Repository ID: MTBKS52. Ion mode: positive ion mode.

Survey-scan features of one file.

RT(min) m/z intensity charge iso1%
3.64 112.965 9.3e0 - -
3.65 128.956 3.4e1 - -
3.65 727.215 1.3e1 - -
3.65 159.970 1.0e1 - -
3.66 325.113 4.6e1 - -
3.67 169.984 1.2e1 - -
3.69 111.989 1.8e1 - -
3.70 452.170 1.6e1 - -
3.70 130.011 1.2e1 - -
3.70 186.960 4.1e1 - -
3.70 177.057 3.9e1 - -
3.70 656.200 3.0e1 - -
3.70 141.966 2.8e1 - -
3.70 114.971 1.4e1 - -
3.70 255.128 1.1e1 - -
3.70 139.029 1.0e1 - -
3.75 112.016 1.2e1 - -
3.75 102.012 1.1e1 - -
3.75 110.020 1.1e1 - -
3.75 114.975 1.0e1 - -
3.75 112.960 1.1e1 - -
3.75 667.863 1.1e1 - -
3.76 408.197 1.3e1 - -
3.78 265.165 3.7e1 - -
3.79 111.987 1.5e1 - -
3.79 635.560 1.4e1 - -
3.80 607.607 5.3e1 2 110
3.80 614.153 4.9e1 - -
3.80 1742.458 2.5e1 - -
3.80 338.557 2.0e1 - -
3.80 605.120 1.2e1 - -
3.81 680.079 5.1e1 1 68
3.81 597.150 4.8e1 - -
3.81 583.389 2.7e1 - -
3.81 1183.276 1.7e1 - -
3.81 461.123 1.4e1 - -
3.81 130.013 1.4e1 - -
3.81 629.142 2.1e1 - -
3.81 341.140 1.6e1 - -
3.81 924.162 1.3e1 - -
3.83 609.118 2.4e1 - -
3.85 110.020 9.1e0 - -
3.86 619.104 1.9e1 - -
3.86 339.555 1.3e1 - -
3.86 633.058 1.1e1 - -
3.87 564.144 3.0e1 - -
3.87 599.617 2.6e1 - -
3.87 600.109 2.3e1 - -
3.87 1146.320 2.1e1 - -
3.87 493.150 1.8e1 - -
3.87 441.123 1.2e1 - -
3.87 159.972 1.1e1 - -
3.88 592.117 3.3e1 - -
3.89 587.146 3.1e1 - -
3.89 592.609 2.1e1 - -
3.90 233.088 5.2e1 - -
3.91 169.055 1.8e1 - -
3.92 443.141 3.2e1 - -
3.92 633.146 2.6e1 - -
3.92 167.143 2.5e1 - -
3.92 114.973 1.4e1 - -
3.93 1274.224 2.3e1 - -
3.93 111.989 1.3e1 - -
3.94 112.960 1.1e1 - -
3.95 115.970 1.3e1 - -
3.97 128.954 4.1e1 - -
3.97 640.273 2.1e1 - -
3.97 757.229 3.8e1 1 63
3.97 158.008 3.5e1 - -
3.97 154.991 1.5e1 - -
3.98 291.183 3.6e1 - -
3.98 640.286 1.7e1 - -
3.98 422.157 1.4e1 - -
3.98 587.131 1.0e1 - -
3.99 102.017 1.5e1 - -
4.01 186.961 3.5e1 - -
4.02 186.964 2.8e1 - -
4.03 111.021 3.7e1 - -
4.03 191.148 1.5e1 - -
4.03 156.971 1.0e1 - -
4.03 141.963 3.0e1 - -
4.05 330.558 2.9e1 - -
4.06 603.118 2.8e1 - -
4.06 310.041 2.7e1 - -
4.06 594.118 1.7e1 - -
4.07 1746.396 4.4e1 1 91
4.07 592.618 4.1e1 2 69
4.07 591.622 3.7e1 - -
4.07 445.120 3.5e1 - -
4.07 1153.279 2.5e1 1 56
4.07 1152.319 1.6e1 - -
4.07 1750.381 1.3e1 - -
4.07 593.614 1.1e1 - -
4.08 565.725 3.2e1 - -
4.08 901.147 2.5e1 - -
4.08 591.611 4.8e1 - -
4.08 708.068 2.5e1 1 48
4.08 331.556 1.4e1 - -
4.08 957.130 1.2e1 - -
4.09 660.093 1.8e1 - -
